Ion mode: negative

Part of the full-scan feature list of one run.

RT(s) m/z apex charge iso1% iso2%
405 114.938 9.1e0 - - -
406 134.870 1.3e1 - - -
406 218.870 1.0e1 - - -
406 563.330 7.1e0 - - -
406 505.087 4.1e0 - - -
406 104.929 4.1e0 - - -
406 100.935 1.3e1 - - -
407 162.839 1.7e1 - - -
407 135.903 8.1e0 - - -
407 143.867 7.1e0 - - -
408 207.839 5.1e0 - - -
408 145.932 1.3e1 - - -
409 125.876 3.1e1 - - -
410 100.930 1.2e1 - - -
410 217.857 6.1e0 - - -
411 115.922 2.0e1 - - -
411 197.811 1.6e1 - - -
411 174.829 1.2e1 - - -
411 138.873 6.5e0 - - -
411 146.937 1.4e1 - - -
411 103.920 1.2e1 - - -
412 101.940 5.6e0 - - -
412 125.873 3.6e1 - - -
412 749.374 6.1e0 - - -
413 162.982 9.1e0 - - -
413 115.918 2.1e1 - - -
414 137.009 4.5e1 - - -
414 183.015 1.6e1 - - -
414 146.934 1.2e1 - - -
415 199.858 5.1e0 - - -
415 122.889 4.1e0 - - -
415 444.144 2.0e1 - - -
415 136.903 8.1e0 - - -
416 118.993 9.1e0 - - -
416 159.867 6.9e0 - - -
416 490.066 1.1e1 - - -
416 126.880 4.1e0 - - -
417 352.843 7.1e0 - - -
417 178.978 1.0e1 - - -
417 218.864 8.1e0 - - -
